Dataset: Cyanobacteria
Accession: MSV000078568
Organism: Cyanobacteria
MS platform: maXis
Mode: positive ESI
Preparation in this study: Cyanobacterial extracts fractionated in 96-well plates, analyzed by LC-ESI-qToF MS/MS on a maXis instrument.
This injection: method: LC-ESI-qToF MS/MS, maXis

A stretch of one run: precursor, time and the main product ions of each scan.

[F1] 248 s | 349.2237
MZ 135.1170, intensity 46
MZ 136.9762, intensity 42
MZ 168.0308, intensity 58
MZ 177.0058, intensity 45
MZ 178.1632, intensity 54
MZ 178.1913, intensity 48
MZ 184.0860, intensity 44
MZ 185.1270, intensity 46
MZ 199.0446, intensity 39
MZ 214.9841, intensity 45
MZ 218.1822, intensity 51
MZ 222.1299, intensity 46
MZ 253.0735, intensity 45
MZ 254.2081, intensity 40
MZ 278.2227, intensity 43
MZ 279.0930, intensity 45
MZ 309.1735, intensity 45
MZ 311.1938, intensity 40
MZ 314.1390, intensity 39
MZ 334.2748, intensity 100
MZ 347.1143, intensity 42
MZ 347.2596, intensity 39

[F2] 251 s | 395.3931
MZ 107.0869, intensity 14
MZ 109.0959, intensity 13
MZ 125.1039, intensity 15
MZ 180.1728, intensity 21
MZ 197.2002, intensity 100
MZ 198.1866, intensity 49
MZ 199.0727, intensity 22
MZ 199.1990, intensity 14
MZ 203.0542, intensity 13
MZ 253.1146, intensity 13
MZ 296.6996, intensity 18
MZ 309.1707, intensity 18
MZ 315.1944, intensity 22
MZ 321.1935, intensity 16
MZ 324.0351, intensity 15
MZ 329.0335, intensity 13
MZ 349.9976, intensity 15
MZ 357.2047, intensity 13
MZ 377.3490, intensity 24
MZ 393.1378, intensity 17
MZ 393.2093, intensity 29
MZ 393.2558, intensity 16

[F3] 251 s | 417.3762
MZ 109.0647, intensity 66
MZ 146.8871, intensity 57
MZ 149.0231, intensity 71
MZ 166.0503, intensity 58
MZ 172.9991, intensity 62
MZ 175.1099, intensity 60
MZ 189.1286, intensity 57
MZ 248.1213, intensity 60
MZ 267.1326, intensity 57
MZ 269.1922, intensity 55
MZ 309.1295, intensity 54
MZ 316.1915, intensity 65
MZ 328.0199, intensity 98
MZ 348.0829, intensity 85
MZ 348.9160, intensity 60
MZ 349.2720, intensity 80
MZ 354.0861, intensity 62
MZ 360.1142, intensity 54
MZ 360.6582, intensity 100
MZ 361.8080, intensity 63
MZ 411.2272, intensity 58
MZ 414.2999, intensity 55

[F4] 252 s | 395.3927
MZ 53.0149, intensity 13
MZ 69.9168, intensity 16
MZ 137.0064, intensity 15
MZ 164.1631, intensity 14
MZ 180.1749, intensity 24
MZ 185.0591, intensity 18
MZ 197.2025, intensity 100
MZ 198.1848, intensity 50
MZ 201.0767, intensity 14
MZ 227.0954, intensity 15
MZ 312.0874, intensity 14
MZ 317.9417, intensity 15
MZ 324.9848, intensity 13
MZ 327.1831, intensity 13
MZ 345.2075, intensity 13
MZ 364.3254, intensity 16
MZ 375.0732, intensity 13
MZ 377.3506, intensity 37
MZ 378.3554, intensity 22
MZ 393.2150, intensity 27
MZ 393.2687, intensity 14
MZ 393.2990, intensity 17

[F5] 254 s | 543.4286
MZ 121.0988, intensity 78
MZ 134.9991, intensity 68
MZ 148.1027, intensity 67
MZ 150.1245, intensity 73
MZ 208.9637, intensity 95
MZ 226.9098, intensity 77
MZ 227.0207, intensity 78
MZ 269.0943, intensity 80
MZ 341.4211, intensity 100
MZ 356.0323, intensity 65
MZ 413.2731, intensity 67
MZ 417.8436, intensity 70
MZ 467.2224, intensity 70
MZ 479.0044, intensity 80
MZ 489.4879, intensity 70
MZ 507.5084, intensity 100
MZ 509.3211, intensity 85
MZ 519.6531, intensity 85
MZ 523.3477, intensity 65
MZ 540.2489, intensity 65
MZ 541.2391, intensity 68
MZ 541.3318, intensity 67

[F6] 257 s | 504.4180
MZ 131.9366, intensity 18
MZ 133.0820, intensity 15
MZ 193.1341, intensity 19
MZ 194.1575, intensity 20
MZ 196.1306, intensity 28
MZ 198.1162, intensity 17
MZ 227.1853, intensity 16
MZ 233.1479, intensity 17
MZ 250.2195, intensity 17
MZ 301.1894, intensity 21
MZ 315.0704, intensity 19
MZ 321.1432, intensity 18
MZ 387.1705, intensity 16
MZ 391.2943, intensity 100
MZ 392.2967, intensity 37
MZ 393.1610, intensity 16
MZ 400.1841, intensity 23
MZ 461.9032, intensity 17
MZ 479.0342, intensity 18
MZ 480.8783, intensity 15
MZ 488.5938, intensity 19
MZ 502.2849, intensity 17

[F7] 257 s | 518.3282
MZ 107.0821, intensity 6
MZ 114.0934, intensity 10
MZ 147.0220, intensity 6
MZ 168.1365, intensity 7
MZ 169.1364, intensity 7
MZ 214.1432, intensity 16
MZ 224.2017, intensity 8
MZ 244.1994, intensity 7
MZ 250.2172, intensity 12
MZ 278.2167, intensity 6
MZ 279.2250, intensity 7
MZ 301.9324, intensity 8
MZ 326.2060, intensity 6
MZ 353.8386, intensity 7
MZ 361.8643, intensity 7
MZ 391.2943, intensity 100
MZ 392.2981, intensity 28
MZ 419.8917, intensity 7
MZ 424.8731, intensity 8
MZ 500.2897, intensity 7
MZ 504.3774, intensity 96
MZ 505.3865, intensity 22

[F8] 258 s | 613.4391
MZ 108.0817, intensity 22
MZ 148.0629, intensity 24
MZ 168.1389, intensity 27
MZ 196.1319, intensity 26
MZ 233.1266, intensity 23
MZ 244.1321, intensity 52
MZ 266.0731, intensity 34
MZ 280.1842, intensity 27
MZ 311.1955, intensity 29
MZ 315.1843, intensity 22
MZ 347.1739, intensity 49
MZ 352.2274, intensity 31
MZ 362.2071, intensity 24
MZ 373.2326, intensity 29
MZ 523.3451, intensity 33
MZ 543.2589, intensity 25
MZ 543.3846, intensity 100
MZ 545.3316, intensity 35
MZ 559.3228, intensity 68
MZ 580.2881, intensity 41
MZ 581.3039, intensity 43
MZ 590.3126, intensity 26

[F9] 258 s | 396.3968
MZ 95.0833, intensity 40
MZ 121.1009, intensity 42
MZ 145.0836, intensity 39
MZ 197.2032, intensity 64
MZ 198.1846, intensity 64
MZ 199.1848, intensity 43
MZ 201.1262, intensity 35
MZ 247.0971, intensity 42
MZ 280.1709, intensity 37
MZ 289.1588, intensity 37
MZ 291.1613, intensity 64
MZ 293.1247, intensity 34
MZ 307.1415, intensity 33
MZ 309.1467, intensity 38
MZ 316.1971, intensity 33
MZ 327.1896, intensity 62
MZ 328.1205, intensity 39
MZ 328.1890, intensity 37
MZ 377.3506, intensity 100
MZ 378.3555, intensity 42
MZ 394.2351, intensity 41
MZ 394.2927, intensity 35

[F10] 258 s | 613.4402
MZ 118.0652, intensity 28
MZ 166.1194, intensity 47
MZ 196.1292, intensity 39
MZ 223.1066, intensity 25
MZ 224.0587, intensity 24
MZ 238.1807, intensity 26
MZ 240.0719, intensity 24
MZ 244.1327, intensity 100
MZ 252.0738, intensity 24
MZ 253.1476, intensity 30
MZ 270.0854, intensity 24
MZ 311.1981, intensity 43
MZ 362.1972, intensity 25
MZ 373.2330, intensity 47
MZ 393.2317, intensity 40
MZ 461.2363, intensity 27
MZ 479.2739, intensity 27
MZ 543.3958, intensity 75
MZ 545.3300, intensity 41
MZ 559.3205, intensity 49
MZ 581.3058, intensity 69
MZ 611.2765, intensity 25

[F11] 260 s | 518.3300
MZ 88.8983, intensity 5
MZ 105.0721, intensity 5
MZ 113.0808, intensity 5
MZ 131.1128, intensity 5
MZ 142.0816, intensity 5
MZ 168.1351, intensity 9
MZ 194.1810, intensity 5
MZ 214.1435, intensity 32
MZ 244.2041, intensity 7
MZ 250.2160, intensity 6
MZ 273.0553, intensity 5
MZ 278.2098, intensity 7
MZ 343.9554, intensity 5
MZ 391.2939, intensity 100
MZ 392.2986, intensity 13
MZ 398.1884, intensity 5
MZ 449.2842, intensity 5
MZ 498.9770, intensity 5
MZ 500.2755, intensity 8
MZ 503.3188, intensity 5
MZ 504.3788, intensity 96
MZ 505.3821, intensity 20

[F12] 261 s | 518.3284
MZ 101.0620, intensity 4
MZ 109.1003, intensity 3
MZ 111.0479, intensity 4
MZ 132.0968, intensity 3
MZ 166.1144, intensity 3
MZ 168.1382, intensity 7
MZ 173.0776, intensity 4
MZ 194.1573, intensity 3
MZ 214.1435, intensity 17
MZ 232.2010, intensity 7
MZ 244.2018, intensity 12
MZ 250.2113, intensity 8
MZ 278.2070, intensity 5
MZ 279.2060, intensity 3
MZ 391.2954, intensity 100
MZ 392.2987, intensity 13
MZ 434.2234, intensity 3
MZ 451.1675, intensity 3
MZ 486.3228, intensity 3
MZ 504.3805, intensity 67
MZ 505.3795, intensity 20
MZ 511.6140, intensity 4

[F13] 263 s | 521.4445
MZ 137.1393, intensity 2
MZ 191.1839, intensity 2
MZ 196.1314, intensity 5
MZ 214.1459, intensity 2
MZ 227.1767, intensity 2
MZ 244.2010, intensity 5
MZ 250.2166, intensity 15
MZ 251.2176, intensity 3
MZ 278.2113, intensity 7
MZ 279.2116, intensity 4
MZ 391.2381, intensity 2
MZ 391.2949, intensity 100
MZ 392.3001, intensity 32
MZ 393.3034, intensity 4
MZ 450.7322, intensity 2
MZ 453.2325, intensity 3
MZ 476.1295, intensity 2
MZ 489.5008, intensity 3
MZ 504.3781, intensity 97
MZ 505.3827, intensity 35
MZ 506.3833, intensity 8
MZ 507.4991, intensity 2

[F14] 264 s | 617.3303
MZ 148.0482, intensity 28
MZ 166.1195, intensity 38
MZ 182.1390, intensity 21
MZ 184.1346, intensity 20
MZ 185.1296, intensity 23
MZ 196.1309, intensity 35
MZ 293.1786, intensity 21
MZ 301.1754, intensity 22
MZ 305.1825, intensity 46
MZ 311.1962, intensity 100
MZ 312.1945, intensity 32
MZ 347.1710, intensity 59
MZ 369.1508, intensity 20
MZ 420.2455, intensity 39
MZ 424.0451, intensity 28
MZ 523.3449, intensity 57
MZ 545.3295, intensity 54
MZ 559.3351, intensity 61
MZ 560.3198, intensity 31
MZ 581.2198, intensity 22
MZ 581.3050, intensity 54
MZ 583.2976, intensity 37

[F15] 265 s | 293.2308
MZ 133.1004, intensity 16
MZ 142.1232, intensity 17
MZ 151.1135, intensity 16
MZ 158.1120, intensity 16
MZ 158.9652, intensity 15
MZ 160.1334, intensity 100
MZ 161.1361, intensity 16
MZ 165.1257, intensity 16
MZ 170.1499, intensity 15
MZ 175.1256, intensity 15
MZ 178.9437, intensity 17
MZ 179.0741, intensity 20
MZ 179.1354, intensity 16
MZ 191.1563, intensity 22
MZ 195.1305, intensity 17
MZ 249.1158, intensity 16
MZ 272.6969, intensity 21
MZ 273.2153, intensity 64
MZ 274.2154, intensity 26
MZ 275.1988, intensity 34
MZ 287.1151, intensity 15
MZ 291.1909, intensity 22

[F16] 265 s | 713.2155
MZ 158.9351, intensity 20
MZ 198.0561, intensity 18
MZ 300.2129, intensity 24
MZ 301.1342, intensity 24
MZ 415.1222, intensity 21
MZ 432.1480, intensity 22
MZ 433.2350, intensity 18
MZ 435.1111, intensity 19
MZ 463.9157, intensity 18
MZ 475.1168, intensity 36
MZ 575.1462, intensity 25
MZ 578.2729, intensity 20
MZ 619.1383, intensity 26
MZ 633.1868, intensity 100
MZ 633.8028, intensity 19
MZ 634.1906, intensity 35
MZ 635.1945, intensity 57
MZ 636.1978, intensity 28
MZ 677.1786, intensity 80
MZ 678.1951, intensity 29
MZ 679.1804, intensity 35
MZ 693.1738, intensity 19

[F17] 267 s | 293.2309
MZ 140.1053, intensity 19
MZ 142.1208, intensity 18
MZ 143.0176, intensity 21
MZ 147.0075, intensity 19
MZ 158.9642, intensity 18
MZ 160.1326, intensity 100
MZ 161.1385, intensity 22
MZ 173.0905, intensity 19
MZ 210.1070, intensity 22
MZ 213.1118, intensity 22
MZ 215.1444, intensity 21
MZ 241.0766, intensity 19
MZ 252.9592, intensity 21
MZ 261.1105, intensity 19
MZ 269.1420, intensity 19
MZ 273.1834, intensity 28
MZ 273.2191, intensity 23
MZ 274.2171, intensity 27
MZ 277.2112, intensity 34
MZ 281.7018, intensity 21
MZ 291.1437, intensity 20
MZ 291.1936, intensity 26

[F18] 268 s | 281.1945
MZ 109.0957, intensity 67
MZ 139.1507, intensity 90
MZ 142.9534, intensity 75
MZ 149.1604, intensity 72
MZ 149.9635, intensity 84
MZ 163.1498, intensity 97
MZ 182.1470, intensity 69
MZ 210.9993, intensity 74
MZ 220.1027, intensity 75
MZ 223.1065, intensity 69
MZ 223.2374, intensity 69
MZ 223.9962, intensity 72
MZ 228.0650, intensity 80
MZ 233.1905, intensity 67
MZ 237.1301, intensity 87
MZ 240.0749, intensity 67
MZ 247.1847, intensity 71
MZ 251.1457, intensity 77
MZ 256.0641, intensity 77
MZ 256.9055, intensity 100
MZ 263.1274, intensity 71
MZ 279.1393, intensity 67

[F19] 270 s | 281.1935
MZ 143.9975, intensity 60
MZ 169.9787, intensity 51
MZ 176.0090, intensity 68
MZ 177.1620, intensity 54
MZ 189.0397, intensity 58
MZ 194.9805, intensity 50
MZ 196.9053, intensity 54
MZ 206.0682, intensity 51
MZ 211.0023, intensity 67
MZ 217.2073, intensity 62
MZ 231.1016, intensity 59
MZ 233.0722, intensity 60
MZ 233.8658, intensity 62
MZ 238.9356, intensity 56
MZ 239.0002, intensity 50
MZ 243.1343, intensity 51
MZ 257.0875, intensity 56
MZ 258.0520, intensity 64
MZ 267.9821, intensity 54
MZ 269.1986, intensity 78
MZ 279.1618, intensity 100
MZ 279.1872, intensity 85

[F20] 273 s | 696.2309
MZ 154.0684, intensity 11
MZ 180.0495, intensity 26
MZ 182.0227, intensity 25
MZ 182.0451, intensity 13
MZ 198.0597, intensity 32
MZ 200.0464, intensity 12
MZ 211.0527, intensity 43
MZ 215.0846, intensity 10
MZ 240.0505, intensity 11
MZ 273.1277, intensity 11
MZ 352.1939, intensity 9
MZ 439.2472, intensity 9
MZ 451.1068, intensity 11
MZ 453.1365, intensity 10
MZ 479.0827, intensity 15
MZ 505.1618, intensity 14
MZ 563.1555, intensity 15
MZ 606.2198, intensity 11
MZ 607.1345, intensity 26
MZ 692.1830, intensity 36
MZ 693.1766, intensity 100
MZ 694.1802, intensity 27

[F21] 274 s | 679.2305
MZ 121.1033, intensity 36
MZ 157.0779, intensity 36
MZ 166.0321, intensity 38
MZ 184.0425, intensity 56
MZ 195.0559, intensity 33
MZ 201.0697, intensity 38
MZ 203.0600, intensity 29
MZ 213.0706, intensity 28
MZ 357.1019, intensity 62
MZ 383.0835, intensity 30
MZ 384.0880, intensity 37
MZ 385.0970, intensity 27
MZ 393.0756, intensity 45
MZ 395.0792, intensity 47
MZ 423.1112, intensity 32
MZ 585.1551, intensity 36
MZ 621.1386, intensity 100
MZ 622.1384, intensity 61
MZ 623.1365, intensity 91
MZ 624.1297, intensity 38
MZ 643.1945, intensity 32
MZ 661.1649, intensity 30

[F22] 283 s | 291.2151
MZ 98.0971, intensity 21
MZ 99.0455, intensity 20
MZ 126.0001, intensity 21
MZ 140.1053, intensity 46
MZ 142.1231, intensity 37
MZ 144.0069, intensity 21
MZ 160.1324, intensity 100
MZ 164.1056, intensity 61
MZ 167.1057, intensity 21
MZ 172.9701, intensity 22
MZ 185.0834, intensity 20
MZ 217.0047, intensity 27
MZ 229.9870, intensity 31
MZ 232.1037, intensity 23
MZ 236.0862, intensity 28
MZ 249.0947, intensity 23
MZ 262.1598, intensity 23
MZ 273.2111, intensity 34
MZ 274.1742, intensity 23
MZ 288.9286, intensity 20
MZ 289.1792, intensity 35
MZ 289.2094, intensity 38

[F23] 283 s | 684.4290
MZ 99.0455, intensity 7
MZ 115.0744, intensity 7
MZ 121.0636, intensity 6
MZ 164.1063, intensity 47
MZ 171.8465, intensity 7
MZ 245.0523, intensity 7
MZ 262.1439, intensity 7
MZ 290.1375, intensity 100
MZ 291.1427, intensity 16
MZ 292.1449, intensity 19
MZ 361.0282, intensity 6
MZ 366.2498, intensity 9
MZ 409.0901, intensity 6
MZ 411.2508, intensity 7
MZ 412.0866, intensity 7
MZ 417.2401, intensity 38
MZ 417.2899, intensity 6
MZ 418.2401, intensity 10
MZ 441.2968, intensity 7
MZ 456.7468, intensity 7
MZ 530.3198, intensity 19
MZ 547.0502, intensity 7

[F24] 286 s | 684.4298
MZ 94.0210, intensity 7
MZ 99.0427, intensity 14
MZ 128.9548, intensity 9
MZ 132.9880, intensity 9
MZ 157.0940, intensity 7
MZ 164.1069, intensity 70
MZ 165.1105, intensity 26
MZ 262.1449, intensity 11
MZ 263.1501, intensity 8
MZ 290.1367, intensity 100
MZ 291.1419, intensity 15
MZ 292.1430, intensity 8
MZ 345.9993, intensity 7
MZ 403.2180, intensity 7
MZ 417.2350, intensity 46
MZ 418.2476, intensity 12
MZ 429.9378, intensity 7
MZ 453.0927, intensity 11
MZ 530.3182, intensity 18
MZ 558.9744, intensity 7
MZ 631.4455, intensity 7
MZ 642.7722, intensity 8

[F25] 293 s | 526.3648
MZ 177.1248, intensity 87
MZ 180.0447, intensity 79
MZ 182.0124, intensity 64
MZ 232.0977, intensity 60
MZ 235.1424, intensity 73
MZ 243.1216, intensity 85
MZ 250.1816, intensity 63
MZ 251.1079, intensity 70
MZ 251.9411, intensity 82
MZ 254.1443, intensity 100
MZ 254.8999, intensity 82
MZ 272.1614, intensity 75
MZ 313.1800, intensity 87
MZ 346.8398, intensity 64
MZ 383.2414, intensity 63
MZ 439.8391, intensity 67
MZ 461.8818, intensity 67
MZ 463.1743, intensity 67
MZ 466.9336, intensity 67
MZ 487.3107, intensity 73
MZ 506.4726, intensity 78
MZ 512.2348, intensity 66

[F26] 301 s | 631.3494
MZ 150.0458, intensity 28
MZ 166.1203, intensity 28
MZ 168.1370, intensity 66
MZ 196.1334, intensity 100
MZ 205.0973, intensity 26
MZ 252.0761, intensity 45
MZ 270.0903, intensity 29
MZ 288.0516, intensity 33
MZ 325.2122, intensity 40
MZ 361.1912, intensity 33
MZ 386.8522, intensity 30
MZ 434.2636, intensity 35
MZ 494.1990, intensity 27
MZ 517.8422, intensity 29
MZ 537.3621, intensity 31
MZ 573.3411, intensity 90
MZ 574.3407, intensity 52
MZ 575.3373, intensity 29
MZ 595.3224, intensity 80
MZ 596.3359, intensity 38
MZ 597.3167, intensity 31
MZ 628.2766, intensity 30

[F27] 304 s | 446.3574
MZ 77.9912, intensity 61
MZ 159.9599, intensity 67
MZ 173.0823, intensity 75
MZ 203.1159, intensity 72
MZ 205.0857, intensity 64
MZ 222.0046, intensity 62
MZ 231.1008, intensity 74
MZ 247.1372, intensity 71
MZ 250.9307, intensity 77
MZ 311.1610, intensity 75
MZ 317.2281, intensity 93
MZ 331.9011, intensity 59
MZ 334.8587, intensity 54
MZ 347.1430, intensity 75
MZ 348.2449, intensity 70
MZ 381.2213, intensity 59
MZ 388.0002, intensity 83
MZ 388.9023, intensity 52
MZ 390.0176, intensity 57
MZ 395.2740, intensity 64
MZ 397.2507, intensity 52
MZ 444.1599, intensity 100

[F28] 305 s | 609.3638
MZ 123.1171, intensity 7
MZ 166.0882, intensity 6
MZ 188.9446, intensity 6
MZ 196.1349, intensity 33
MZ 197.1368, intensity 9
MZ 238.0735, intensity 36
MZ 240.0737, intensity 37
MZ 242.0735, intensity 13
MZ 266.0710, intensity 100
MZ 267.0751, intensity 13
MZ 268.0680, intensity 57
MZ 269.0689, intensity 7
MZ 271.0588, intensity 6
MZ 315.1227, intensity 9
MZ 379.1559, intensity 7
MZ 381.1491, intensity 9
MZ 401.1607, intensity 6
MZ 520.6815, intensity 7
MZ 575.3171, intensity 6
MZ 592.2906, intensity 32
MZ 594.2886, intensity 22
MZ 596.2847, intensity 7

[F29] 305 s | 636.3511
MZ 166.1228, intensity 8
MZ 168.1380, intensity 14
MZ 196.1343, intensity 14
MZ 270.0878, intensity 6
MZ 296.1877, intensity 7
MZ 308.0606, intensity 7
MZ 325.2143, intensity 10
MZ 327.2180, intensity 5
MZ 361.1955, intensity 6
MZ 366.2395, intensity 5
MZ 434.2592, intensity 5
MZ 537.3714, intensity 5
MZ 560.3509, intensity 6
MZ 573.3409, intensity 17
MZ 574.3410, intensity 8
MZ 575.3441, intensity 11
MZ 576.3425, intensity 12
MZ 595.3263, intensity 12
MZ 597.3208, intensity 15
MZ 598.3260, intensity 10
MZ 633.2980, intensity 100
MZ 634.3015, intensity 60

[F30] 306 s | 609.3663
MZ 152.9877, intensity 6
MZ 196.1324, intensity 19
MZ 197.1028, intensity 7
MZ 197.1371, intensity 11
MZ 238.0748, intensity 19
MZ 239.0782, intensity 6
MZ 240.0738, intensity 15
MZ 241.0794, intensity 9
MZ 242.0654, intensity 8
MZ 247.1870, intensity 5
MZ 266.0703, intensity 100
MZ 267.0725, intensity 15
MZ 268.0679, intensity 50
MZ 337.2223, intensity 5
MZ 379.1560, intensity 12
MZ 381.1590, intensity 9
MZ 479.2029, intensity 5
MZ 577.4384, intensity 6
MZ 592.2927, intensity 29
MZ 593.2900, intensity 16
MZ 594.2922, intensity 23
MZ 596.2922, intensity 6
